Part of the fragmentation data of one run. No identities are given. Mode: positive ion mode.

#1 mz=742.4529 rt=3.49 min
127.0637 18
155.0613 47
183.1313 77
211.1282 100
231.1558 34
284.1277 26
302.1394 25
324.2189 46
371.2018 17
399.1964 31
441.3025 96
442.3056 29
484.2887 29
512.2845 34
597.3755 20
625.3710 36
626.3743 16
742.4526 44

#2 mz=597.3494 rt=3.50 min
86.0693 35
101.0455 23
116.0465 73
120.0577 25
226.1039 47
227.0877 56
242.1362 21
296.1864 24
297.1760 29
298.1660 55
342.1724 53
397.2385 81
398.2408 21
455.2606 43
496.3094 100
497.3123 30
583.3232 31
593.3651 26

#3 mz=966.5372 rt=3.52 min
169.1144 2
263.1265 15
264.1295 2
310.1298 2
360.1839 100
361.1869 23
362.1899 3
381.2064 5
409.2025 17
410.2057 4
459.2556 4
480.2782 5
508.2740 22
509.2773 6
607.3448 9
608.3477 3

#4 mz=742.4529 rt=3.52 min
127.0636 18
155.0613 47
183.1312 79
211.1282 100
231.1557 33
245.1146 15
284.1279 26
302.1395 24
324.2187 44
371.2020 15
399.1969 28
441.3022 87
442.3058 25
484.2886 28
512.2842 30
597.3752 18
625.3715 31
742.4524 35

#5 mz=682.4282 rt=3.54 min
86.0692 51
183.1315 48
185.1470 83
211.1283 61
213.1437 45
229.1398 42
231.1557 100
324.2184 26
404.7201 28
441.3025 51
461.2646 30
462.2712 25
510.8006 81
511.3018 53
567.3436 47
567.8448 36
623.8866 20
624.3885 19

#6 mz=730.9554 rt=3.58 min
169.1142 100
183.1317 14
197.1115 74
211.1279 16
231.1552 27
263.1259 26
310.2033 18
360.1840 25
409.2027 14
441.3021 15
510.7996 19
559.3285 28
559.8295 22
615.8711 35
616.3737 26
672.4144 15
672.9147 14
730.9537 44

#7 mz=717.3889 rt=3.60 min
169.1143 24
189.0691 11
197.1113 7
245.0993 100
246.1031 14
310.1295 19
342.1721 14
381.2065 28
409.2022 60
410.2050 15
455.2610 18
480.2780 14
508.2738 48
509.2766 13
555.3289 8
583.3231 53
584.3253 20
607.3441 13

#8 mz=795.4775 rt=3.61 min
86.0690 48
183.1313 49
189.0695 39
199.0915 31
211.1287 59
227.0879 28
231.1556 80
280.1542 55
308.1503 27
326.1614 43
360.1847 29
393.2433 39
421.2391 29
439.2486 31
441.3021 58
478.2620 30
680.3929 30
795.4774 100

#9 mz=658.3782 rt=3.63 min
70.0358 11
120.0572 10
169.1145 6
183.1310 7
211.1277 8
217.1178 8
245.0997 100
246.1032 14
308.1862 6
342.1724 23
427.2644 10
455.2610 20
472.2880 10
486.2674 7
555.3275 7
583.3226 39
584.3258 15
638.3525 9

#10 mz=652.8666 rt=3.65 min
116.0465 41
169.1143 54
197.1114 19
226.1035 20
227.0882 23
245.1053 20
310.1299 40
342.1722 47
381.2066 55
409.2023 100
410.2051 25
427.2656 19
455.2611 49
480.2776 21
508.2736 68
509.2763 20
583.3230 71
584.3254 25

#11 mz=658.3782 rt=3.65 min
70.0359 12
120.0572 11
169.1140 8
183.1308 8
195.0958 7
211.1284 9
217.1174 10
245.0998 100
246.1033 13
342.1725 24
358.2050 7
427.2648 9
455.2602 20
456.2636 7
472.2884 10
583.3226 36
584.3251 14
638.3541 8

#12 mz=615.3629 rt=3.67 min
70.0359 35
86.0691 29
116.0466 94
120.0572 45
183.1309 37
195.0958 28
211.1279 37
217.1180 36
226.1033 32
227.0882 46
245.1144 40
308.1864 26
342.1721 100
427.2657 38
455.2605 67
472.2862 30
583.3232 79
584.3234 30

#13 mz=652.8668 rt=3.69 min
70.0360 38
86.0692 37
116.0472 56
120.0581 49
169.1143 62
183.1307 33
197.1131 30
227.0878 38
245.1030 62
310.1296 37
342.1714 67
381.2062 44
409.2022 100
427.2675 31
455.2605 55
508.2744 66
583.3228 87
584.3204 39

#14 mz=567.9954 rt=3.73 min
70.0361 24
86.0693 28
118.0626 15
169.1147 100
170.1176 10
183.1311 17
197.1114 26
213.0708 9
231.1557 28
241.0675 9
338.1256 43
404.7202 10
409.2022 32
437.1978 36
438.2000 11
496.8021 9
510.7999 16
511.3018 12

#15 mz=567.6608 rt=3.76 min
70.0360 25
86.0693 33
118.0627 14
169.1147 100
170.1180 13
183.1317 17
197.1119 32
211.1286 8
231.1553 32
241.0677 9
338.1256 40
404.7216 10
409.2023 29
410.2058 7
437.1982 35
438.2017 8
510.8001 18
511.3023 11

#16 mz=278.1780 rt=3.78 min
91.0275 45
105.0447 53
115.0300 15
117.0460 64
129.0471 21
155.0650 39
178.0589 30
179.0669 39
191.0679 100
192.0733 25
193.0831 16
203.0687 32
204.0761 32
205.0843 52
217.0851 13
218.0932 68
233.1177 70
278.1787 28

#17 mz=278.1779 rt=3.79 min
91.0277 50
105.0447 61
115.0303 16
117.0460 67
129.0469 25
155.0650 38
178.0592 28
179.0668 39
191.0681 100
192.0736 28
193.0828 14
203.0691 36
204.0765 38
205.0842 56
217.0862 12
218.0934 63
233.1175 64
278.1781 31

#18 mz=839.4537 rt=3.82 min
169.1143 22
227.0877 21
263.1285 17
310.1292 19
340.1782 13
381.2067 34
409.2025 82
410.2049 21
455.2606 14
480.2766 23
489.2339 30
508.2734 100
509.2760 27
583.3228 52
584.3259 20
607.3446 37
608.3467 15
809.4233 11

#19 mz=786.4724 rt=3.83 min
70.0362 34
86.0693 67
120.0571 23
183.1318 73
189.0688 47
211.1282 65
229.1383 29
231.1556 100
263.1260 37
280.1552 32
324.2176 35
360.1835 82
393.2438 48
421.2393 37
441.3015 73
478.2616 42
566.3182 32
566.8188 23

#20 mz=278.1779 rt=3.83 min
91.0273 46
105.0452 50
115.0303 19
117.0459 70
129.0464 19
155.0647 37
178.0604 31
179.0670 29
191.0674 100
192.0747 25
193.0816 25
203.0690 36
204.0761 34
205.0835 46
218.0942 79
233.1171 61
251.0674 32
278.1774 22

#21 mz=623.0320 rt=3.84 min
171.0577 5
189.0694 23
229.1394 7
289.9309 7
290.9168 5
331.9446 12
351.9528 10
393.9639 22
413.9702 15
415.9670 14
455.9827 19
457.9789 6
475.9894 23
477.9857 37
540.0039 100
541.0050 11
558.0149 34
623.0312 97

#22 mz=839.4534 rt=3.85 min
86.0694 16
169.1143 35
189.0686 20
227.0873 32
263.1273 25
310.1281 19
340.1758 17
360.1830 22
381.2074 34
409.2023 96
410.2035 25
480.2776 28
489.2343 36
508.2734 100
509.2757 36
583.3227 56
584.3214 20
607.3441 45

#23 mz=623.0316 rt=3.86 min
189.0695 18
229.1396 7
289.9315 7
331.9439 11
351.9501 8
353.9472 5
393.9640 24
413.9719 14
415.9653 14
455.9824 18
457.9774 6
475.9894 21
477.9852 36
478.9827 5
540.0035 100
541.0063 11
558.0147 31
623.0319 94

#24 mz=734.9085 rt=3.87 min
70.0358 8
86.0328 10
86.0691 18
120.0574 8
169.1152 5
171.0573 7
183.1311 7
189.0690 100
190.0724 9
211.1281 7
227.0881 10
229.1384 5
231.1562 9
263.1275 9
313.1657 7
583.3237 6
652.4061 6
680.4016 8

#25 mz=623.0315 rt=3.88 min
189.0692 18
269.9241 5
287.9357 5
289.9311 8
331.9441 13
351.9511 10
353.9472 6
393.9641 25
413.9707 16
415.9672 14
455.9823 22
457.9793 7
475.9896 23
477.9860 41
540.0035 100
541.0074 11
558.0148 35
623.0311 95

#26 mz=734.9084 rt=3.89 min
70.0359 9
86.0687 21
120.0563 9
127.0633 6
129.0795 6
171.0566 7
183.1306 8
189.0695 100
190.0725 9
211.1284 8
227.0873 7
229.1395 8
231.1551 14
263.1265 12
313.1681 6
441.3009 6
644.0132 7
680.3970 7

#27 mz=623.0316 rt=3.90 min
189.0692 12
269.9235 5
289.9311 7
290.9171 5
331.9448 15
351.9523 8
393.9641 23
395.9608 5
413.9709 15
415.9654 14
455.9826 21
457.9779 6
475.9892 24
477.9855 41
540.0041 100
541.0077 10
558.0153 33
623.0319 98

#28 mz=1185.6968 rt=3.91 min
284.1835 13
318.1349 9
431.2235 13
488.2482 11
573.3391 17
601.3348 42
602.3365 16
714.4213 16
771.4418 8
789.4169 64
790.4192 24
791.4230 8
827.5080 17
884.5273 15
997.6130 46
998.6166 28
999.6184 8
1185.6956 100

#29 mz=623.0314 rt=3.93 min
189.0695 10
269.9239 5
289.9316 7
291.9267 5
331.9446 14
351.9510 9
353.9464 5
393.9634 25
413.9712 16
415.9658 14
455.9822 21
457.9792 7
475.9889 23
477.9849 41
540.0033 100
541.0056 10
558.0150 34
623.0315 93

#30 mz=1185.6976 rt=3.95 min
155.0573 18
171.0576 18
189.0697 31
229.1399 27
318.1364 19
360.1840 24
431.2208 19
488.2469 30
573.3422 22
601.3329 58
602.3364 25
714.4178 17
789.4200 67
790.4166 31
884.5232 28
997.6132 42
998.6187 28
1185.6971 100

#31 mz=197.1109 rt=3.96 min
70.0356 42
72.0518 13
98.0344 57
98.9505 33
116.9613 15
124.0881 46
132.9345 10
136.9961 14
137.0496 12
141.1165 10
148.9886 11
150.9488 12
153.0447 25
154.0531 100
169.1141 34
180.0818 14
195.0949 9
197.1104 31

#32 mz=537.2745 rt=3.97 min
70.0359 41
84.0537 18
86.0695 15
110.0465 14
115.0640 16
120.0575 27
129.0796 47
136.0534 18
155.0628 13
166.0668 14
169.1135 40
197.1106 13
226.1408 34
240.1208 15
263.1263 100
264.1295 19
326.1598 15
535.3224 30

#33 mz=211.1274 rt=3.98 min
70.0354 60
86.0677 33
98.0338 83
110.0458 10
112.0025 9
114.0670 43
115.0253 7
125.0491 11
134.0373 8
138.1067 83
139.1095 9
153.0439 25
154.0529 100
155.0573 17
155.1334 20
169.0568 11
183.1302 45
211.1281 79

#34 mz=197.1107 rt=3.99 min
70.0357 44
72.0521 19
98.0329 40
98.9502 27
100.0483 8
116.9607 12
124.0886 51
124.9952 12
130.9803 10
132.9348 10
136.9980 11
137.0498 16
141.1150 10
150.9484 10
153.0451 11
154.0534 100
169.1151 21
197.1107 41

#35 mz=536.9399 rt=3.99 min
70.0357 39
84.0529 30
86.0686 20
115.0615 16
120.0570 27
127.0635 16
129.0796 44
136.0537 25
169.1145 43
197.1130 16
217.1182 23
226.1403 28
240.1205 18
245.1162 17
263.1259 100
264.1303 17
326.1599 15
535.3232 24

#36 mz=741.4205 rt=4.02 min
70.0357 10
86.0693 9
120.0572 9
129.0790 11
155.0598 9
171.0577 9
183.1316 7
227.1017 12
255.0993 50
256.1010 9
263.1271 8
283.0953 100
284.0996 20
380.1526 99
381.1559 23
465.2451 9
493.2404 25
494.2451 8

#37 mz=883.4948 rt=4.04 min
86.0692 62
120.0574 44
129.0797 33
186.1057 26
189.0687 31
205.0816 24
215.0882 29
223.0924 22
229.1028 26
263.1271 24
328.1777 100
329.1785 25
360.1828 36
370.1671 34
427.2483 43
668.3769 44
700.3504 22
883.4996 27

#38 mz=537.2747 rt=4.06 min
70.0360 15
84.0535 13
120.0572 15
129.0797 25
136.0538 14
155.0605 11
169.1139 13
197.1113 10
217.1194 11
226.1399 18
240.1201 10
263.1265 62
513.2296 11
526.2418 18
526.7411 10
535.2439 100
535.3196 19
535.7466 45

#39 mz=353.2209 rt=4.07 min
70.0354 5
84.0539 8
110.0454 8
129.0798 14
131.0629 5
136.0542 6
159.0960 6
175.0993 6
185.1154 9
188.0635 9
203.0912 20
217.1469 5
235.1581 10
259.1565 38
310.2619 4
335.2057 5
351.2076 20
353.2200 100

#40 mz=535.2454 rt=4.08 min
70.0358 10
84.0526 7
120.0570 8
129.0793 12
136.0531 6
169.1140 11
197.1115 5
217.1174 6
226.1407 9
263.1257 25
513.2300 14
513.7338 7
520.2410 5
521.2457 7
526.2370 20
526.7372 12
527.2386 7
535.2443 100

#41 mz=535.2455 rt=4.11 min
70.0361 36
84.0524 15
110.0474 13
116.0468 20
120.0560 23
129.0797 33
136.0539 19
155.0611 14
169.1137 24
226.1399 26
263.1263 68
326.1605 16
389.1790 12
513.2289 15
526.2426 15
526.7388 16
533.3067 19
535.2446 100

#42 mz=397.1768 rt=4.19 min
84.0521 1
91.0277 1
105.0455 1
120.0569 1
129.0788 1
132.0586 1
133.0421 6
134.0459 1
146.0757 4
148.0915 1
176.0883 11
177.0909 1
192.0843 3
202.1035 1
311.1353 4
312.1367 1
395.1879 1
397.1766 100

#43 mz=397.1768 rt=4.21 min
91.0274 6
105.0456 4
110.0461 6
115.0615 4
120.0574 9
129.0797 7
133.0418 26
136.0546 3
146.0749 18
158.0770 3
176.0879 54
177.0916 4
192.0843 14
193.0887 3
197.1720 3
202.1070 5
311.1357 5
397.1761 100

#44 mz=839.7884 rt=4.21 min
86.0694 100
101.0450 44
120.0565 68
129.0794 47
171.0564 40
263.1260 51
317.2080 47
388.2475 44
432.2466 39
459.2860 45
534.2541 48
543.2595 43
560.3392 91
673.4248 73
699.3543 51
699.8584 45
728.3679 40
820.4949 59

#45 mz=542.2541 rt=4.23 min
70.0357 8
120.0573 10
129.0804 7
136.0535 5
155.0622 7
169.1120 7
218.1381 9
263.1269 13
298.1653 13
511.2361 5
520.2402 19
520.7401 7
527.2479 8
528.2554 12
533.2455 17
533.7458 14
534.2510 7
542.2526 100

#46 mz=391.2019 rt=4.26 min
84.0164 1
84.0538 2
86.0318 1
86.0685 4
105.0443 2
110.0468 5
120.0568 5
129.0807 4
130.0259 1
130.0415 2
147.0600 1
155.0650 2
186.0772 1
197.1140 1
218.1392 2
247.0743 2
389.2118 14
391.2027 100

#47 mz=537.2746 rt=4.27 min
70.0357 37
84.0533 16
86.0695 15
120.0580 20
127.0628 13
129.0796 31
136.0538 18
169.1151 31
171.0560 13
197.1099 14
226.1406 29
240.1166 12
263.1269 100
264.1263 17
326.1622 13
389.1763 15
535.3220 18
535.3934 16

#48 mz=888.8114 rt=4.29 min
86.0690 84
120.0563 83
233.1499 80
261.1461 49
317.2090 73
388.2468 59
458.1935 56
459.2895 70
560.3391 100
607.7910 81
608.2912 55
652.3204 64
673.4244 90
762.3402 60
772.8926 75
773.3887 78
820.4969 91
875.4262 53

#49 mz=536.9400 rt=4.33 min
70.0358 45
84.0535 18
110.0471 14
116.0465 15
120.0572 25
127.0634 15
129.0801 40
136.0537 20
155.0614 16
169.1142 26
197.1140 16
217.1167 13
226.1410 27
245.1162 13
263.1255 100
264.1301 17
389.1800 23
535.3209 27

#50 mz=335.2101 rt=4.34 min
70.0348 3
110.0460 4
129.0803 3
130.9784 5
145.0778 4
148.9919 5
165.0503 3
167.0025 6
187.0680 3
234.1375 3
277.0967 2
317.1955 4
333.1581 19
333.1888 7
335.2088 100

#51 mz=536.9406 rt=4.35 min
70.0362 52
84.0534 22
110.0470 16
115.0624 20
116.0452 22
120.0575 37
129.0789 52
136.0540 29
166.0672 17
169.1140 33
197.1118 20
217.1157 32
226.1397 41
263.1253 100
264.1288 29
371.1695 13
389.1780 18
535.3237 39

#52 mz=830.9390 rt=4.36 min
129.0798 30
188.0523 20
205.0795 11
231.0653 67
258.0950 18
286.1296 11
302.1069 49
333.1829 66
334.1862 16
385.1987 12
399.1274 20
417.1376 100
418.1404 17
502.2301 11
530.2247 63
531.2300 17
643.3116 28
717.3958 17

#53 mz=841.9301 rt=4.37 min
86.0690 15
120.0574 10
129.0799 50
188.0522 9
231.0645 34
258.0958 12
274.1085 10
302.1086 26
333.1815 60
334.1864 14
399.1256 11
417.1387 49
439.1209 11
502.2325 10
530.2259 26
531.2313 9
643.3138 10
841.9291 100

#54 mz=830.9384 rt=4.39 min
120.0564 12
129.0793 32
188.0514 20
205.0808 15
231.0657 61
258.0959 17
302.1069 43
333.1826 68
334.1858 20
341.1730 21
399.1275 22
417.1376 100
418.1431 22
502.2307 19
530.2238 60
531.2285 20
643.3131 25
717.3915 17

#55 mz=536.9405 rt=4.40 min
70.0363 33
84.0527 29
116.0460 15
120.0567 20
129.0796 37
136.0539 28
143.0966 13
155.0607 16
166.0670 24
169.1138 45
197.1120 13
226.1401 21
240.1213 16
263.1257 100
264.1299 18
326.1633 18
389.1820 25
535.3337 13

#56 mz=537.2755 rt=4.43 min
70.0361 53
84.0530 35
86.0317 15
102.0284 16
115.0627 23
120.0573 26
129.0799 62
136.0532 31
166.0664 20
169.1136 38
197.1095 22
217.1168 21
226.1402 47
245.1143 22
263.1255 100
264.1242 17
389.1819 19
535.3184 24

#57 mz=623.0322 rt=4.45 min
269.9246 6
287.9368 5
289.9316 9
290.9149 6
331.9447 16
351.9512 10
353.9485 6
393.9649 27
413.9704 17
415.9669 16
455.9831 22
457.9781 7
475.9894 26
477.9854 40
540.0040 100
541.0071 9
558.0144 36
623.0322 92

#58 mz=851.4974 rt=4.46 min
70.0360 12
86.0694 10
120.0579 12
169.1139 23
183.1317 9
211.1277 19
231.1562 26
299.2473 100
300.2501 24
338.1251 15
360.1815 10
409.2014 16
437.1983 40
438.1991 12
441.3007 15
550.2858 14
607.3065 9
644.0082 8

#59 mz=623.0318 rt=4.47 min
269.9239 5
287.9360 5
289.9318 8
290.9163 5
331.9442 15
351.9518 10
373.9562 5
393.9641 25
413.9709 16
415.9671 15
455.9824 20
457.9792 6
475.9893 24
477.9854 39
540.0035 100
541.0067 9
558.0151 34
623.0323 91

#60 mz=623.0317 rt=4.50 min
269.9249 6
287.9355 5
289.9322 8
331.9443 13
351.9516 10
353.9469 5
393.9639 24
395.9609 5
413.9706 16
415.9662 14
455.9828 21
457.9782 6
475.9899 22
477.9857 37
540.0034 100
541.0078 10
558.0149 33
623.0317 88

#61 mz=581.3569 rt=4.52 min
70.0358 33
110.0467 29
120.0567 24
129.0796 27
143.0624 16
169.0809 16
181.0775 16
182.0990 67
183.0997 16
197.1143 22
209.1142 16
223.1328 15
225.1494 17
226.1397 28
251.1279 18
253.1460 21
263.1271 50
437.1892 100

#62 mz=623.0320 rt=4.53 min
269.9236 5
287.9358 5
289.9307 7
331.9444 13
333.9396 5
351.9519 9
353.9474 6
393.9639 23
413.9706 15
415.9662 14
455.9818 21
457.9784 6
475.9899 22
477.9857 39
540.0037 100
541.0067 10
558.0143 32
623.0312 92

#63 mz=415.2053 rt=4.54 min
91.0276 5
107.0605 9
117.0460 2
119.0616 100
120.0656 12
133.0417 3
135.0580 13

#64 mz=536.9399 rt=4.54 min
70.0351 39
84.0530 29
105.0448 84
119.0621 75
120.0577 30
122.0729 47
124.0156 19
129.0792 39
135.0571 35
136.0543 30
169.1140 33
197.1134 16
217.1183 20
226.1397 23
240.1189 20
263.1249 100
264.1280 19
326.1587 17

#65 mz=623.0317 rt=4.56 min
269.9237 4
287.9362 5
289.9324 6
290.9158 5
331.9442 12
351.9512 7
353.9485 4
393.9641 22
413.9703 15
415.9672 12
455.9828 19
457.9775 6
475.9907 22
477.9857 39
540.0041 100
541.0058 10
558.0148 33
623.0313 95

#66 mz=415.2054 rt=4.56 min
91.0276 5
107.0604 9
117.0441 2
119.0617 100
120.0652 14
135.0585 14

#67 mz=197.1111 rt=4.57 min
70.0362 41
72.0517 15
91.0267 10
95.0231 24
98.0335 58
98.9485 11
100.0511 9
116.9646 10
121.0045 39
124.0881 52
124.9993 9
126.0561 8
132.9358 8
141.1158 15
153.0450 9
154.0530 100
169.1131 25
197.1109 44

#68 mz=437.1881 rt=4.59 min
70.0349 2
110.0469 3
120.0561 3
129.0802 4
136.0514 2
183.1318 2
229.1410 3
358.1903 3
375.1918 8
397.1742 100
398.1769 26
399.1724 3
415.1848 21
416.1879 8
435.2643 2
437.1879 22

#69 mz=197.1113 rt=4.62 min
70.0358 37
72.0525 9
95.0215 14
98.0335 70
98.9495 19
100.0516 8
121.0040 7
124.0888 36
124.9960 7
130.9779 7
141.1172 22
148.9899 6
150.9503 8
153.0451 17
154.0531 100
169.1142 28
195.0918 8
197.1117 30

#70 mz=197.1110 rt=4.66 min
70.0368 47
72.0518 23
92.9926 8
98.0340 58
98.9493 13
112.0023 8
116.9628 7
124.0883 40
126.0558 8
130.9783 8
132.9352 13
141.1161 8
150.9506 7
153.0443 20
154.0529 100
155.0593 7
169.1138 31
197.1124 28

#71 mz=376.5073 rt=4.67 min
120.0567 20
126.9998 7
129.0813 21
130.9789 18
136.0571 7
148.9909 24
154.9953 6
156.0575 6
167.0040 9
207.1079 5
211.0632 22
223.0342 24
226.1367 5
319.1271 10
343.1631 45
344.1753 7
358.1878 100
359.1911 23

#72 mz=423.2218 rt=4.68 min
70.0365 16
84.0543 12
98.9499 23
110.0468 27
112.9662 19
129.0804 16
130.9789 93
148.9909 87
167.0016 33
186.1102 12
204.1222 100
205.1229 22
211.1281 20
266.1124 18
331.9462 12
393.9636 17
395.9616 15
415.9641 14

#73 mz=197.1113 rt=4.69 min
70.0360 71
71.0391 7
72.0520 23
95.0214 7
98.0338 58
98.9484 20
105.0087 12
110.0463 7
116.9620 10
124.0893 44
132.9354 8
136.9980 7
137.0481 12
153.0449 21
154.0529 100
169.1145 18
180.0824 7
197.1118 32

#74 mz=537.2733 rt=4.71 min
70.0359 32
86.0328 14
115.0621 14
120.0571 21
129.0806 30
136.0531 22
155.0642 14
166.0673 13
169.1137 23
226.1400 30
255.2185 100
256.2240 23
263.1257 73
326.1594 17
389.1806 15
461.1794 23
535.2466 19
535.3334 14

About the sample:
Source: Staphylococcus sp.
Instrument: impact HD
Preparation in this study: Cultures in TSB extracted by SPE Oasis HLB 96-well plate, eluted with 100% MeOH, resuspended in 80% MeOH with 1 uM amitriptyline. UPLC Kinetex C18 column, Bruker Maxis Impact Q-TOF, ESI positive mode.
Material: culture extract of skin isolate
Medium: TSB
Extract: SPE HLB, 100% MeOH elution
Setting: human skin isolate
Study: Human Skin Microbiome Isolates
Accession: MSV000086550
